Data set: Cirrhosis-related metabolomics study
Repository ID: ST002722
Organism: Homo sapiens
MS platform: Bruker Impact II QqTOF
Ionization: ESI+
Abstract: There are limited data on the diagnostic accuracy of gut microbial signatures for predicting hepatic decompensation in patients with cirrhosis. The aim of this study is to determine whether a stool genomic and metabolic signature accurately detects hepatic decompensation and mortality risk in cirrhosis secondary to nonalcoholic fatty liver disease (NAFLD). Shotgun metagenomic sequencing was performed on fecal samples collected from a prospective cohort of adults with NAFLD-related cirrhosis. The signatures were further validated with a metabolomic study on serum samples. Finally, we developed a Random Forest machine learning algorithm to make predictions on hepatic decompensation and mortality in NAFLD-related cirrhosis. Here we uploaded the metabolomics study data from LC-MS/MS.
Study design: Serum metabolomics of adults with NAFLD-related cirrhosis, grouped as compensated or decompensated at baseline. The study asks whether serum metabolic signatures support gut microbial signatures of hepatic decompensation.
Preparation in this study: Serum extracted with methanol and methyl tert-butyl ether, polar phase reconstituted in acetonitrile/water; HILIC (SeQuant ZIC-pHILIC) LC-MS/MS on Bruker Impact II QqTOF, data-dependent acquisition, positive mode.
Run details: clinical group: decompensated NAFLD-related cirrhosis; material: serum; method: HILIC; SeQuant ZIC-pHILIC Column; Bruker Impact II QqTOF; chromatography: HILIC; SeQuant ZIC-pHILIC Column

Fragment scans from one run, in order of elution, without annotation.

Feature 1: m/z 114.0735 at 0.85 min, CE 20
peaks = [(70.068, 100)]

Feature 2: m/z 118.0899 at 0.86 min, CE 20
peaks = [(72.084, 100)]

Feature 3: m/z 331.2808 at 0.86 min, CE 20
peaks = [(149.028, 42), (91.057, 100)]

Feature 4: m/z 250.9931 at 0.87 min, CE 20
peaks = [(250.993, 53), (241.993, 100), (223.980, 75), (196.970, 53)]

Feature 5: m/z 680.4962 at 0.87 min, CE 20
peaks = [(665.470, 12), (664.466, 36), (663.462, 100), (607.399, 19)]

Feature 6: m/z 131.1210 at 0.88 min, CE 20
peaks = [(89.074, 29), (86.099, 100)]

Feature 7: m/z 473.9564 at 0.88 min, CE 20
peaks = [(473.964, 100)]

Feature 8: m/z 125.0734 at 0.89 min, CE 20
peaks = [(125.075, 100), (84.047, 56)]

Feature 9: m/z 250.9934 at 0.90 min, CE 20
peaks = [(250.993, 32), (241.992, 53), (223.982, 100), (196.971, 42)]

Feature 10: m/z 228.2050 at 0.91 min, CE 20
peaks = [(95.089, 100)]

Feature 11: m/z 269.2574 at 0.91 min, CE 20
peaks = [(251.988, 27), (250.993, 100), (241.993, 49), (223.980, 62)]

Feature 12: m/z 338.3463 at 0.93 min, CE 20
peaks = [(338.349, 100), (90.058, 69)]

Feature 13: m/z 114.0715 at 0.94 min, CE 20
peaks = [(114.070, 100)]

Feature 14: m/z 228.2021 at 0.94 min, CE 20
peaks = [(95.089, 100), (81.073, 52), (67.057, 57)]

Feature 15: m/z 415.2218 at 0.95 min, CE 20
peaks = [(119.090, 100)]

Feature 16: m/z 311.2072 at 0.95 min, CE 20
peaks = [(311.206, 47), (149.028, 31), (91.057, 100)]

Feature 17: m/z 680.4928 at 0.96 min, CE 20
peaks = [(665.472, 12), (664.465, 58), (663.466, 100), (608.404, 12), (607.398, 16)]

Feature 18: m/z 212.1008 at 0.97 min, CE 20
peaks = [(212.102, 100), (89.063, 44)]

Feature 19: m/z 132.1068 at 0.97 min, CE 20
peaks = [(86.099, 100)]

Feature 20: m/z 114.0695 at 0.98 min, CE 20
peaks = [(114.069, 100), (70.068, 60)]

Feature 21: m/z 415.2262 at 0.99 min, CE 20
peaks = [(119.090, 100)]

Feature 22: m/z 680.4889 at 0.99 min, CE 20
peaks = [(665.469, 10), (664.470, 47), (663.462, 100), (607.403, 17)]

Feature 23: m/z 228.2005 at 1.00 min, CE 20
peaks = [(109.105, 76), (95.089, 100), (67.057, 54)]

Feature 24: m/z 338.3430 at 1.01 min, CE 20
peaks = [(90.058, 100)]

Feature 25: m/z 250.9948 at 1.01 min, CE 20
peaks = [(250.992, 64), (241.992, 100), (223.982, 73), (196.970, 53)]

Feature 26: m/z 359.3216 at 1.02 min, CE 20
peaks = [(163.081, 100)]

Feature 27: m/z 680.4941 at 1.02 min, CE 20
peaks = [(665.471, 9), (664.466, 42), (663.463, 100), (607.401, 16)]

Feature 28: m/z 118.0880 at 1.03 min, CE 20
peaks = [(72.084, 100)]

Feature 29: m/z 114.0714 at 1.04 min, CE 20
peaks = [(114.071, 100), (70.067, 45)]

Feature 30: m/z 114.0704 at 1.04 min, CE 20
peaks = [(114.070, 100), (70.067, 73)]

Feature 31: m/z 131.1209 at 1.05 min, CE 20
peaks = [(89.075, 46), (86.100, 100)]

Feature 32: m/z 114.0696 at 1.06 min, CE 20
peaks = [(114.070, 90), (70.068, 100)]

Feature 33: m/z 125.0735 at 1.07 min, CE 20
peaks = [(125.075, 100), (84.049, 79)]

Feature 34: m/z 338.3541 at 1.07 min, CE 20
peaks = [(338.350, 100)]

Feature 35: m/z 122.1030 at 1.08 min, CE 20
peaks = [(122.101, 100)]

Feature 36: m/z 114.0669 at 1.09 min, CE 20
peaks = [(114.070, 100), (70.067, 68)]

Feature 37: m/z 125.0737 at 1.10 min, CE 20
peaks = [(125.075, 90), (84.047, 100)]

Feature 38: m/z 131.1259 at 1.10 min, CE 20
peaks = [(86.100, 100)]

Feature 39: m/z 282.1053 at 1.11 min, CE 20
peaks = [(282.105, 94), (115.043, 82), (73.031, 100)]

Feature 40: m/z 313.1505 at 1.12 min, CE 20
peaks = [(311.206, 30), (149.028, 33), (91.057, 100)]

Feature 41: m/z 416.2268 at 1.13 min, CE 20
peaks = [(119.089, 100)]

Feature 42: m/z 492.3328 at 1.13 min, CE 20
peaks = [(477.310, 8), (476.308, 30), (475.303, 100), (420.246, 13), (419.241, 52), (364.182, 14), (363.178, 62), (307.114, 10), (109.079, 10)]

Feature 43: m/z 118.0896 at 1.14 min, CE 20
peaks = [(72.084, 100)]

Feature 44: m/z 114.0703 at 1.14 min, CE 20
peaks = [(114.070, 100), (70.068, 57)]

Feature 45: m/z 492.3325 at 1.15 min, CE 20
peaks = [(477.311, 6), (476.308, 22), (475.305, 100), (420.246, 14), (419.241, 49), (364.181, 14), (363.178, 74), (307.116, 9)]

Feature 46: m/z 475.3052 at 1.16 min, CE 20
peaks = [(475.308, 50), (419.241, 53), (364.180, 25), (363.178, 100), (307.114, 42)]

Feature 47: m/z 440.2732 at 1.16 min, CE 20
peaks = [(198.995, 100), (180.983, 43), (113.136, 72), (71.088, 82)]

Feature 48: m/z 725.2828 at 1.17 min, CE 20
peaks = [(698.267, 21), (476.312, 32), (475.307, 100), (419.240, 69), (363.178, 32)]

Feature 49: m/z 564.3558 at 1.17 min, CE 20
peaks = [(475.303, 92), (90.059, 100)]

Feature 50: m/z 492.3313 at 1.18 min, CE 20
peaks = [(477.311, 5), (476.309, 27), (475.305, 100), (420.244, 13), (419.242, 52), (364.183, 15), (363.179, 67), (307.116, 8)]

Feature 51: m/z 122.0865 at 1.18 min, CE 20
peaks = [(122.100, 100)]

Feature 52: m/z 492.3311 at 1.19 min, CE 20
peaks = [(477.314, 6), (476.308, 33), (475.305, 100), (420.244, 12), (419.242, 54), (364.181, 14), (363.179, 68), (307.116, 7)]

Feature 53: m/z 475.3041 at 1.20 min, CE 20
peaks = [(475.305, 66), (420.241, 16), (419.240, 64), (364.180, 24), (363.179, 100), (307.115, 47)]

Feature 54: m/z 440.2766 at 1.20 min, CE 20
peaks = [(311.121, 13), (198.996, 79), (180.984, 47), (113.137, 79), (99.011, 13), (71.088, 100)]

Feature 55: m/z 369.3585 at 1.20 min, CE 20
peaks = [(369.359, 100), (147.120, 57)]

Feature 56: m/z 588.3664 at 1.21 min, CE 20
peaks = [(116.074, 16), (114.070, 100)]

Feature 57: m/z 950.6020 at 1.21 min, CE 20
peaks = [(950.605, 14), (476.308, 34), (475.305, 100), (419.244, 16)]

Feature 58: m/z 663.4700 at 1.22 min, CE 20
peaks = [(663.468, 100), (608.405, 59), (607.401, 85), (584.487, 52), (551.338, 65)]

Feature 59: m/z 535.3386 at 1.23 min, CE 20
peaks = [(475.306, 100), (419.243, 81), (363.182, 48)]

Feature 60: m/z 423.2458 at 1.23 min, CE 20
peaks = [(346.244, 95), (171.142, 100)]

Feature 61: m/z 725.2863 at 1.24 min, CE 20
peaks = [(475.305, 100)]

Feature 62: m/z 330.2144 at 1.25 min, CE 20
peaks = [(91.058, 100)]

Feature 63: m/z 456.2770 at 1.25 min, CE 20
peaks = [(361.337, 42), (198.996, 22), (127.116, 32), (111.121, 100), (71.088, 27), (69.072, 85)]

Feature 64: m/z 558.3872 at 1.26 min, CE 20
peaks = [(460.419, 54), (443.400, 32), (425.384, 100)]

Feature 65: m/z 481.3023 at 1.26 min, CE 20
peaks = [(479.289, 100), (463.294, 86)]

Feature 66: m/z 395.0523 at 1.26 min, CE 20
peaks = [(395.051, 82), (316.093, 34), (315.093, 100)]

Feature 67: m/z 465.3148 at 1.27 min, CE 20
peaks = [(465.309, 100)]

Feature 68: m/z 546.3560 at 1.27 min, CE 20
peaks = [(466.415, 64), (449.392, 48), (431.357, 100), (151.080, 89)]

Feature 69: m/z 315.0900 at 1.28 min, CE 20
peaks = [(315.090, 100), (282.059, 34), (91.057, 40)]

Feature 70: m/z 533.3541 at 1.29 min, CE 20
peaks = [(475.302, 100)]

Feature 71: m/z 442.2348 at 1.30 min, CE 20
peaks = [(347.322, 15), (329.254, 36), (328.241, 34), (327.238, 100), (198.996, 41), (180.985, 23), (113.136, 30), (71.088, 44)]

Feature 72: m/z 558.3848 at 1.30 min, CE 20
peaks = [(460.425, 61), (443.396, 29), (426.390, 36), (425.387, 100)]

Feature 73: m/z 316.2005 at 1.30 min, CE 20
peaks = [(300.068, 96), (282.057, 100)]

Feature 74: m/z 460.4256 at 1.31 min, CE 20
peaks = [(425.388, 100)]
